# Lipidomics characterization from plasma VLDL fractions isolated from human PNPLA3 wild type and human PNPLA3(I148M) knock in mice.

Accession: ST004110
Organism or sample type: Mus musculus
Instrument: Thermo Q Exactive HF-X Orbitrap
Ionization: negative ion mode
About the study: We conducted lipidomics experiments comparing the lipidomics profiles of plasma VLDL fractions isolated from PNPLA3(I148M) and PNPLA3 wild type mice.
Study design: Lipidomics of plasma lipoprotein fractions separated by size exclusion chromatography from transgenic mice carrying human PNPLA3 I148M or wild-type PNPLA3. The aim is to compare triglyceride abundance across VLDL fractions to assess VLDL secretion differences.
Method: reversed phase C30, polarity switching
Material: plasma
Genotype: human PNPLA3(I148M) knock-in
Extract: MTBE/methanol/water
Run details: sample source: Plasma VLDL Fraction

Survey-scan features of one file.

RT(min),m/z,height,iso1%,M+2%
23.32,572.8877,7.6e4,-,-
23.33,224.9476,1.9e5,-,-
23.33,919.9069,1.1e5,-,-
23.33,744.5991,9.5e4,-,-
23.33,621.6196,9.1e4,-,-
23.35,428.9639,2.3e5,-,-
23.35,494.9710,8.7e4,-,-
23.35,736.5865,8.2e4,-,-
23.36,221.1542,8.6e4,-,-
23.36,710.6505,7.6e4,-,-
23.38,262.0752,2.3e5,-,-
23.38,346.8723,1.5e5,-,-
23.38,556.8710,1.3e5,-,-
23.38,249.1497,1.2e5,-,-
23.38,492.8565,1.2e5,-,-
23.38,539.5055,1.1e5,-,-
23.38,229.9375,1.1e5,-,-
23.38,490.8592,9.9e4,-,-
23.38,570.8902,8.8e4,-,-
23.38,208.0726,8.3e4,-,-
23.39,257.9396,1.6e5,-,-
23.39,651.6312,1.0e5,-,-
23.39,460.8924,7.7e4,-,-
23.41,250.9807,1.3e5,-,-
23.41,253.0890,1.0e5,-,-
23.42,311.1692,1.8e5,-,-
23.42,313.0466,1.1e5,-,-
23.42,808.7841,1.0e5,-,-
23.42,358.0866,1.0e5,-,-
23.42,384.0837,8.2e4,-,-
23.42,315.1427,7.4e4,-,-
23.44,793.6303,1.2e5,-,-
23.44,278.1110,1.1e5,-,-
23.45,840.9466,8.7e4,-,-
23.47,225.8971,8.9e4,-,-
23.47,390.8707,8.4e4,-,-
23.48,248.9493,2.7e5,-,-
23.48,314.1090,1.4e5,-,-
23.48,264.9344,1.1e5,-,-
23.48,593.5885,1.1e5,-,-
23.48,553.5032,1.0e5,-,-
23.48,375.1647,8.9e4,-,-
23.48,262.9897,8.1e4,-,-
23.50,565.5571,1.1e5,-,-
23.51,598.5487,1.1e5,-,-
23.51,756.9442,7.8e4,-,-
23.51,584.9061,7.4e4,-,-
23.53,331.1128,9.8e4,-,-
23.53,681.6403,8.4e4,-,-
23.53,435.8946,6.3e4,-,-
23.54,696.6587,1.8e5,-,-
23.54,362.8762,1.2e5,-,-
23.54,454.4358,1.0e5,-,-
23.54,736.5863,1.0e5,-,-
23.54,247.7944,9.1e4,-,-
23.54,623.6002,8.0e4,-,-
23.56,249.0234,9.5e4,-,-
23.56,504.8772,9.0e4,-,-
23.56,556.8709,7.8e4,-,-
23.56,485.1620,7.1e4,-,-
23.57,292.0903,1.1e5,-,-
23.57,358.0872,9.7e4,-,-
23.57,510.4980,9.3e4,-,-
23.60,719.5881,8.9e4,-,-
23.60,237.0877,8.6e4,-,-
23.61,285.9677,1.0e5,-,-
23.61,262.1238,9.7e4,-,-
23.61,522.9109,8.1e4,-,-
23.61,538.5289,8.1e4,-,-
23.63,807.7809,2.0e5,-,-
23.63,456.8976,1.2e5,-,-
23.63,262.9895,1.0e5,-,-
23.63,342.0537,9.5e4,-,-
23.63,620.8646,6.8e4,-,-
23.64,457.3890,2.2e5,-,-
23.64,224.9448,1.9e5,-,-
23.64,264.9345,1.1e5,-,-
23.64,300.9761,1.0e5,-,-
23.64,249.1497,9.2e4,-,-
23.64,426.4042,8.4e4,-,-
23.64,315.1035,8.3e4,-,-
23.64,213.0990,8.2e4,-,-
23.66,201.1130,1.1e5,-,-
23.66,301.5240,9.2e4,-,-
23.66,255.1097,6.5e4,-,-
23.66,427.1568,6.1e4,-,-
23.67,236.1056,1.3e5,-,-
23.67,273.1206,1.1e5,-,-
23.67,384.0838,8.6e4,-,-
23.69,492.8561,1.1e5,-,-
23.69,315.1425,1.0e5,-,-
23.69,497.4401,9.4e4,-,-
23.69,467.9483,9.0e4,-,-
23.70,329.1584,1.2e5,-,-
23.70,386.1301,1.2e5,-,-
23.70,765.7336,7.7e4,-,-
23.72,814.6020,2.1e5,-,-
23.72,236.9299,1.2e5,-,-
23.72,457.1672,9.8e4,-,-
23.73,458.8950,1.5e5,-,-
23.73,221.1543,9.7e4,-,-
23.73,444.9738,9.2e4,-,-
23.73,490.8590,8.4e4,-,-
23.74,623.5997,1.1e5,-,-
23.74,593.5887,9.7e4,-,-
23.74,556.8716,9.0e4,-,-
23.76,797.6036,2.5e5,-,-
23.76,231.0488,9.4e4,-,-
23.76,269.1400,9.2e4,-,-
23.76,244.1068,9.1e4,-,-
23.79,358.0869,1.1e5,-,-
23.79,466.9449,1.1e5,-,-
23.79,525.4712,1.0e5,-,-
23.79,229.9159,8.3e4,-,-
23.79,426.4045,7.3e4,-,-
23.79,390.8707,7.2e4,-,-
23.81,919.9057,1.3e5,-,-
23.81,362.8761,1.0e5,-,-
23.81,333.9385,9.7e4,-,-
23.82,232.9319,1.6e5,-,-
23.82,346.8725,1.2e5,-,-
23.82,212.9104,7.9e4,-,-
23.82,456.8980,7.9e4,-,-
23.82,325.0345,6.0e4,-,-
23.83,224.9449,1.9e5,-,-
23.83,586.8379,1.5e5,-,-
23.83,570.5172,9.3e4,-,-
23.83,327.0931,9.3e4,-,-
23.83,429.3573,7.9e4,-,-
23.85,262.9896,1.2e5,-,-
23.85,341.1582,8.2e4,-,-
23.85,578.8695,8.2e4,-,-
23.85,763.6060,7.7e4,-,-
23.86,276.1038,1.1e5,-,-
23.86,510.8826,8.7e4,-,-
23.88,386.1300,1.3e5,-,-
23.88,243.0604,1.1e5,-,-
23.88,239.1289,7.8e4,-,-
23.89,863.8438,1.3e5,-,-
23.89,264.9346,1.0e5,-,-
23.89,255.1101,8.2e4,-,-
23.89,246.1213,7.1e4,-,-
23.91,427.1565,1.0e5,-,-
23.91,446.9075,6.5e4,-,-
23.92,426.9511,1.3e5,-,-
23.92,394.9763,9.1e4,-,-
23.94,656.8862,1.3e5,-,-
23.94,314.1089,8.9e4,-,-
23.94,390.8708,8.0e4,-,-
23.95,224.9477,1.8e5,-,-
23.95,454.4356,1.2e5,-,-
23.95,253.0891,1.2e5,-,-
23.95,510.4978,1.1e5,-,-
23.95,727.6008,7.6e4,-,-
23.95,200.9192,7.5e4,-,-
23.97,466.9448,1.1e5,-,-
23.97,521.9147,1.1e5,-,-
23.97,384.0836,1.0e5,-,-
23.97,247.7945,9.1e4,-,-
23.97,435.8948,6.9e4,-,-
23.98,864.8469,1.2e5,-,-
23.98,375.1641,1.2e5,-,-
23.98,331.1130,1.1e5,-,-
23.98,213.0991,1.1e5,-,-
23.98,486.9517,7.9e4,-,-
24.00,225.8970,9.5e4,-,-
24.00,457.1667,7.1e4,-,-
24.01,472.9363,1.3e5,-,-
24.01,919.9065,1.2e5,-,-
24.01,244.1067,9.8e4,-,-
24.01,301.5251,9.5e4,-,-
24.03,808.7842,1.1e5,-,-
24.03,572.8880,1.0e5,-,-
24.03,494.9705,9.9e4,-,-
24.03,506.8723,7.8e4,-,-
24.03,400.1089,7.1e4,-,-
24.04,544.9672,1.2e5,-,-
24.04,229.9159,9.9e4,-,-
24.04,737.5822,9.7e4,-,-
24.04,593.5883,8.5e4,-,-
24.06,751.7180,2.5e5,-,-
24.06,585.5358,1.3e5,-,-
24.06,342.0536,8.2e4,-,-
24.06,383.3533,7.8e4,-,-
24.07,497.4395,8.9e4,-,-
24.07,508.8687,7.8e4,-,-
24.09,300.0816,1.3e5,-,-
24.09,427.1564,9.5e4,-,-
24.10,250.9644,1.2e5,-,-
24.10,456.8978,1.1e5,-,-
24.10,237.0876,7.8e4,-,-
24.10,490.8586,7.4e4,-,-
24.12,507.2077,1.9e5,-,-
24.12,344.0909,1.0e5,-,-
24.12,556.8715,9.2e4,-,-
24.12,508.8941,9.2e4,-,-
24.12,620.8641,8.5e4,-,-
24.12,821.7957,8.3e4,-,-
24.13,231.0484,7.2e4,-,-
24.14,399.9601,1.2e5,-,-
